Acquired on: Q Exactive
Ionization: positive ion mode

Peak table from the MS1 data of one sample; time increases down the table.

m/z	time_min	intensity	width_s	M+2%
292.113	10.39	4.1e5	24	-
210.061	10.39	4.0e5	19	-
174.040	10.39	1.4e5	24	-
360.113	10.39	1.1e5	18	-
256.030	10.39	6.0e4	15	-
141.066	10.39	5.0e4	174	-
150.027	10.39	4.5e4	56	-
347.167	10.39	4.4e4	15	-
417.044	10.39	4.2e4	21	-
253.067	10.39	3.9e4	30	-
251.041	10.41	3.5e5	14	-
241.031	10.41	3.1e5	15	-
271.027	10.41	2.9e5	15	-
248.042	10.41	2.0e5	15	-
224.076	10.41	1.8e5	61	-
235.092	10.41	1.7e5	17	-
233.077	10.41	1.5e5	157	-
88.112	10.41	1.3e5	102	-
315.079	10.41	1.3e5	15	-
277.139	10.41	1.3e5	12	-
235.056	10.41	1.1e5	25	-
250.044	10.41	7.1e4	11	-
257.077	10.41	5.1e4	21	-
148.013	10.41	4.7e4	21	-
130.011	10.41	4.4e4	35	-
237.170	10.41	4.1e4	65	-
243.027	10.41	3.7e4	12	-
124.018	10.41	3.5e4	12	-
224.128	10.44	1.2e5	511	-
260.076	10.44	1.0e5	23	-
428.084	10.44	6.1e4	18	-
424.089	10.44	5.2e4	20	-
258.060	10.44	4.2e4	18	-
436.342	10.44	4.2e4	21	-
233.065	10.44	3.8e4	14	-
184.138	10.46	9.2e4	12	-
287.001	10.46	8.6e4	12	-
152.047	10.46	4.6e4	62	-
284.197	10.46	4.3e4	39	-
193.144	10.46	4.0e4	334	-
365.068	10.49	1.2e5	30	-
268.103	10.49	7.7e4	57	-
236.998	10.49	6.4e4	29	-
291.082	10.49	6.1e4	21	-
371.315	10.49	6.1e4	498	-
492.008	10.49	5.4e4	14	-
161.165	10.49	4.8e4	177	-
349.054	10.49	4.0e4	12	-
465.065	10.49	3.6e4	32	-
232.140	10.51	1.9e5	20	-
255.009	10.51	1.7e5	26	-
187.071	10.51	9.0e4	21	-
174.998	10.51	5.8e4	32	-
414.077	10.51	3.7e4	12	-
156.987	10.51	3.6e4	20	-
442.099	10.54	1.2e5	53	-
204.050	10.54	5.7e4	17	-
270.982	10.54	3.7e4	18	-
142.027	10.54	3.6e4	18	-
209.003	10.57	6.8e4	12	-
273.071	10.57	6.2e4	17	-
143.082	10.57	5.0e4	127	-
70.065	10.57	4.7e4	41	-
318.079	10.57	4.4e4	26	-
478.112	10.57	4.4e4	21	-
129.139	10.59	7.9e4	23	-
221.077	10.62	2.2e5	17	-
319.161	10.62	1.0e5	14	-
204.134	10.62	7.9e4	23	-
164.103	10.62	5.9e4	14	-
221.003	10.62	5.9e4	18	-
314.108	10.64	3.7e4	17	-
285.105	10.64	3.6e4	9	-
146.165	10.67	2.9e5	23	-
70.065	10.67	1.0e5	12	-
868.137	10.67	6.6e4	14	-
333.066	10.67	5.3e4	14	-
264.121	10.67	5.1e4	11	-
139.050	10.67	4.8e4	218	-
449.337	10.67	4.5e4	66	-
411.062	10.67	4.0e4	14	-
199.108	10.67	4.0e4	20	-
156.991	10.67	3.6e4	30	-
290.145	10.69	2.9e5	12	-
231.011	10.69	2.2e5	20	-
262.103	10.69	1.7e5	29	-
263.109	10.69	5.8e4	14	-
371.069	10.69	4.9e4	17	-
289.054	10.69	3.8e4	42	-
160.097	10.69	3.6e4	54	-
349.074	10.69	3.6e4	20	-
245.057	10.72	5.6e4	12	-
382.115	10.72	5.0e4	12	-
319.063	10.72	4.1e4	27	-
138.076	10.72	3.8e4	33	-
380.972	10.72	3.5e4	20	-
244.079	10.74	4.6e5	11	-
335.073	10.74	3.3e5	12	-
234.077	10.74	3.3e5	21	-
232.043	10.74	3.1e5	15	-
248.087	10.74	1.8e5	14	-
230.027	10.74	1.7e5	17	-
387.070	10.74	1.5e5	12	-
281.030	10.74	1.5e5	12	-
214.032	10.74	1.0e5	17	-
311.095	10.74	9.7e4	48	-
89.107	10.74	9.0e4	23	-
285.093	10.74	8.8e4	17	-
244.066	10.74	8.7e4	15	-
250.051	10.74	8.0e4	29	-
379.071	10.74	6.4e4	14	-
307.026	10.74	5.2e4	14	-
157.080	10.74	4.8e4	57	-
155.082	10.74	4.7e4	36	-
301.053	10.74	4.5e4	18	-
383.103	10.74	4.2e4	9	-
386.074	10.74	3.8e4	9	-
283.019	10.74	3.6e4	11	-
120.066	10.77	4.5e5	102	-
270.148	10.77	4.2e5	69	-
304.161	10.77	1.3e5	14	-
262.139	10.77	1.3e5	14	-
357.055	10.77	9.2e4	14	-
176.139	10.77	9.0e4	63	-
391.101	10.77	8.1e4	8	-
260.197	10.77	7.4e4	17	-
198.097	10.77	4.6e4	14	-
504.965	10.77	4.1e4	17	-
246.001	10.77	4.0e4	29	-
386.146	10.77	3.9e4	6	-
385.003	10.77	3.5e4	15	-
178.071	10.77	3.5e4	47	-
247.042	10.79	7.9e4	12	-
500.023	10.79	6.5e4	20	-
482.996	10.79	5.0e4	21	-
347.058	10.82	1.7e5	23	-
355.027	10.82	1.5e5	15	-
131.045	10.82	1.1e5	38	-
339.096	10.82	1.0e5	12	-
184.140	10.82	6.8e4	23	-
261.121	10.82	6.4e4	18	-
371.001	10.82	5.5e4	18	-
246.061	10.82	4.4e4	30	-
337.061	10.82	4.1e4	8	-
322.070	10.84	1.7e5	11	-
301.017	10.84	4.1e4	12	-
418.059	10.87	9.6e4	12	-
150.998	10.87	8.2e4	12	-
142.948	10.87	6.9e4	14	-
222.982	10.87	6.2e4	11	-
178.993	10.87	4.2e4	11	-
389.130	10.87	3.5e4	14	-
149.056	10.89	2.6e5	36	-
489.085	10.89	1.5e5	49	-
447.068	10.89	5.6e4	9	-
345.043	10.89	5.2e4	45	-
276.155	10.92	5.1e4	12	-
710.034	10.94	1.3e5	9	-
378.103	10.94	6.0e4	14	-
551.954	10.97	1.1e5	27	22
706.003	10.97	6.3e4	11	-
725.925	10.97	5.5e4	16	-
649.930	10.97	3.8e4	8	-
180.045	10.97	3.5e4	12	-
823.427	10.99	1.1e5	22	-
370.134	10.99	7.9e4	11	-
705.795	11.02	1.6e5	18	-
706.654	11.02	1.3e5	22	-
567.969	11.02	9.4e4	19	-
831.757	11.02	9.4e4	15	-
628.950	11.02	7.1e4	24	-
629.947	11.02	6.5e4	16	-
988.513	11.02	5.8e4	18	-
906.371	11.02	3.9e4	21	-
857.950	11.02	3.8e4	9	-
363.032	11.02	3.7e4	27	-
617.822	11.04	2.8e5	34	-
706.368	11.04	2.8e5	30	-
261.071	11.04	2.7e5	12	-
383.115	11.04	2.5e5	12	-
617.696	11.04	1.9e5	22	-
905.825	11.04	1.6e5	7	-
380.111	11.04	1.4e5	13	-
618.448	11.04	1.2e5	22	-
413.103	11.04	7.8e4	21	-
81.997	11.04	5.4e4	16	-
227.054	11.04	5.1e4	18	-
274.055	11.04	4.8e4	10	-
213.094	11.04	4.4e4	53	-
706.081	11.07	4.1e5	25	-
618.198	11.07	3.6e5	25	-
342.103	11.07	3.3e5	13	-
546.999	11.07	2.1e5	19	18
823.594	11.07	2.0e5	19	-
525.030	11.07	2.0e5	16	-
589.009	11.07	2.0e5	16	21
463.112	11.07	1.5e5	18	-
823.761	11.07	1.5e5	19	-
988.113	11.07	1.1e5	27	-
906.007	11.07	1.1e5	28	-
